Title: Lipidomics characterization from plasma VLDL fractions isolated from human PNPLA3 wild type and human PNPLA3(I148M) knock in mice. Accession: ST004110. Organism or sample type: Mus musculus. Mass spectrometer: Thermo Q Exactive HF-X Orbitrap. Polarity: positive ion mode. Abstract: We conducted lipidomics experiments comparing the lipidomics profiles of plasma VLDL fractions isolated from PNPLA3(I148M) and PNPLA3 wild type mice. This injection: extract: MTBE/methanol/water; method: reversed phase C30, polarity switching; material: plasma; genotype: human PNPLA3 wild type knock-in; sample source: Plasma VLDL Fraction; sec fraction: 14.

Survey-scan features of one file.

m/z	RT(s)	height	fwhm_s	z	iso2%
272.970	998	1.0e5	21	-	-
349.234	998	1.0e5	8	-	-
610.520	998	1.7e5	11	-	-
405.126	998	1.5e5	52	-	-
293.209	998	1.3e5	29	-	-
414.270	998	1.3e5	77	-	-
668.618	998	1.2e5	23	-	-
287.183	998	1.2e5	12	-	-
235.192	998	1.1e5	28	-	-
227.212	998	1.1e5	64	-	-
373.183	998	1.1e5	20	-	-
263.149	998	1.1e5	16	-	-
215.139	998	9.3e4	10	-	-
222.135	999	1.3e5	202	-	-
1000.902	999	1.3e5	21	1	-
689.644	999	1.2e5	61	-	-
245.136	999	1.1e5	7	-	-
278.160	999	1.0e5	16	-	-
751.633	999	1.0e5	5	-	-
770.690	999	9.8e4	6	-	-
275.117	1000	1.9e5	18	-	-
266.138	1000	1.1e5	15	-	-
329.157	1000	9.4e4	5	-	-
578.571	1001	1.2e5	10	-	-
321.240	1001	1.0e5	10	-	-
638.572	1002	2.4e5	6	1	-
506.513	1002	1.7e5	197	-	-
791.658	1002	1.5e5	8	-	-
744.673	1002	1.5e5	30	-	-
302.234	1002	1.2e5	13	-	-
589.604	1002	1.2e5	13	-	-
457.350	1002	9.6e4	15	-	-
795.611	1003	2.5e5	12	1	-
293.172	1003	1.8e5	117	-	-
364.305	1003	1.3e5	26	-	-
225.161	1003	9.5e4	10	-	-
224.150	1004	1.7e5	274	-	-
207.149	1004	1.2e5	53	-	-
204.124	1004	1.1e5	36	-	-
550.539	1004	1.1e5	13	-	-
409.372	1004	1.1e5	16	-	-
790.652	1005	2.2e5	11	-	-
240.190	1005	1.5e5	23	-	-
665.599	1005	1.4e5	61	-	-
254.169	1005	1.1e5	15	-	-
282.118	1005	1.1e5	26	-	-
354.285	1005	1.1e5	9	-	-
311.219	1005	1.0e5	19	-	-
211.169	1005	1.0e5	19	-	-
430.364	1006	1.1e5	9	-	-
341.157	1006	1.1e5	27	-	-
291.254	1007	1.4e5	126	-	-
240.153	1007	1.3e5	43	-	-
437.193	1007	1.2e5	21	-	-
1072.943	1007	1.2e5	11	-	-
256.191	1007	1.1e5	10	-	-
245.136	1007	1.1e5	7	-	-
323.219	1007	1.4e5	213	-	-
366.139	1007	1.3e5	45	-	-
271.176	1007	1.3e5	110	-	-
238.166	1007	1.1e5	12	-	-
219.124	1007	9.6e4	6	-	-
496.385	1008	1.3e5	110	-	-
663.580	1008	1.2e5	7	-	-
243.156	1009	2.3e5	543	-	-
965.913	1009	1.3e5	12	-	-
337.161	1009	1.2e5	43	-	-
270.156	1009	1.0e5	42	-	-
246.243	1009	9.9e4	7	-	-
668.618	1010	1.1e5	24	-	-
432.238	1010	1.1e5	12	-	-
258.156	1013	1.4e5	67	-	-
248.187	1013	1.1e5	23	-	-
706.594	1013	1.0e5	8	-	-
381.150	1014	1.4e5	25	-	-
409.198	1014	1.2e5	24	-	-
321.240	1014	9.7e4	9	-	-
790.589	1014	1.4e5	67	-	-
601.472	1014	1.1e5	17	-	-
309.167	1014	1.1e5	19	-	-
235.192	1014	1.1e5	11	-	-
264.181	1014	1.0e5	37	-	-
667.663	1015	9.5e4	4	-	-
251.223	1016	1.2e5	10	-	-
266.148	1016	1.2e5	23	-	-
335.219	1016	1.1e5	9	-	-
319.224	1016	9.9e4	6	-	-
321.264	1017	1.4e5	18	-	-
496.385	1017	1.2e5	11	-	-
751.633	1017	1.1e5	11	-	-
243.019	1017	1.1e5	4	-	-
339.250	1017	9.4e4	4	-	-
297.203	1018	1.9e5	431	-	-
933.271	1018	1.6e5	4	-	-
295.224	1018	1.5e5	172	-	-
960.288	1018	1.4e5	4	1	-
381.340	1018	1.2e5	32	-	-
541.451	1018	1.2e5	32	-	-
212.176	1018	1.1e5	5	-	-
341.230	1018	1.0e5	6	-	-
265.177	1018	9.3e4	7	-	-
934.271	1019	1.5e5	4	-	-
959.287	1019	1.3e5	4	-	-
487.361	1019	1.2e5	10	-	-
987.894	1019	1.2e5	5	-	-
335.255	1019	1.1e5	21	-	-
557.446	1019	1.0e5	18	-	-
218.108	1019	9.5e4	8	-	-
305.157	1020	1.1e5	8	-	-
331.209	1021	1.3e5	65	-	-
226.012	1021	1.3e5	11	-	-
211.169	1021	1.2e5	13	-	-
405.126	1021	1.1e5	10	-	-
302.234	1022	1.2e5	33	-	-
295.213	1022	1.5e5	188	-	-
229.105	1022	1.4e5	57	-	-
667.663	1022	1.2e5	10	-	-
723.515	1022	1.1e5	15	-	-
222.171	1022	9.9e4	7	-	-
665.599	1023	1.3e5	16	-	-
215.176	1023	1.2e5	13	-	-
278.160	1023	1.1e5	7	-	-
294.228	1023	1.0e5	4	-	-
409.198	1023	1.0e5	10	-	-
272.186	1023	9.5e4	12	-	-
552.478	1025	4.1e5	11	1	-
728.676	1026	1.7e5	4	-	-
301.126	1026	1.2e5	7	-	-
740.579	1026	9.8e4	5	-	-
558.489	1027	3.7e5	11	1	-
729.689	1027	2.6e5	6	1	-
843.767	1027	1.8e5	4	-	-
754.697	1027	1.8e5	7	-	-
578.571	1027	1.3e5	38	-	-
378.321	1027	1.3e5	23	-	-
727.683	1027	1.1e5	5	-	-
742.683	1027	1.1e5	4	-	-
216.146	1027	1.0e5	13	-	-
961.832	1028	3.7e5	6	1	-
220.935	1028	1.6e5	103	-	-
919.881	1028	1.4e5	4	-	-
343.246	1028	1.4e5	8	-	-
235.192	1028	1.3e5	12	-	-
211.144	1028	1.2e5	8	-	-
282.117	1028	1.1e5	11	-	-
563.444	1029	4.2e5	11	1	-
1000.902	1029	1.3e5	14	-	-
522.508	1029	1.2e5	10	-	-
341.230	1029	1.1e5	19	-	-
228.117	1029	1.0e5	41	-	-
265.003	1029	1.5e5	319	-	-
256.087	1029	1.3e5	26	-	-
293.209	1029	1.3e5	4	-	-
228.146	1029	1.2e5	7	-	-
585.477	1029	1.1e5	19	-	-
229.191	1030	1.0e5	6	-	-
549.484	1031	2.1e5	13	-	-
231.135	1031	1.5e5	250	-	-
212.176	1031	1.1e5	8	-	-
242.035	1031	1.1e5	21	-	-
364.306	1031	1.1e5	12	-	-
281.234	1031	1.1e5	5	-	-
215.139	1031	1.0e5	5	-	-
601.472	1031	1.0e5	9	-	-
497.425	1032	1.4e5	85	-	-
747.524	1032	1.2e5	18	-	-
251.125	1032	1.2e5	21	-	-
770.690	1032	1.1e5	23	-	-
243.019	1033	1.3e5	33	-	-
340.332	1034	1.2e5	11	-	-
787.668	1035	3.5e5	10	1	-
723.514	1035	1.1e5	8	-	-
503.494	1036	1.4e5	77	-	-
240.171	1036	1.3e5	31	-	-
241.070	1036	1.3e5	109	-	-
476.307	1036	1.1e5	17	-	-
302.305	1036	9.9e4	14	-	-
268.140	1036	1.8e5	486	-	-
390.298	1036	1.4e5	26	-	-
201.123	1036	1.3e5	5	-	-
277.202	1036	1.2e5	17	-	-
279.158	1036	1.2e5	9	-	-
321.264	1036	1.2e5	16	-	-
1071.941	1036	1.0e5	11	-	-
299.219	1036	1.0e5	4	-	-
381.150	1037	1.3e5	45	-	-
496.385	1037	1.3e5	20	-	-
267.144	1037	1.1e5	10	-	-
333.240	1038	1.3e5	47	-	-
335.978	1038	1.3e5	9	-	-
748.522	1038	1.1e5	16	-	-
668.618	1038	1.1e5	6	-	-
309.167	1038	1.1e5	11	-	-
337.160	1039	1.2e5	12	-	-
409.372	1039	9.9e4	12	-	-
228.146	1040	1.1e5	11	-	-
248.187	1040	1.1e5	18	-	-
282.192	1041	9.8e4	6	-	-
606.602	1041	9.6e4	11	-	-
679.635	1042	1.7e5	158	-	-
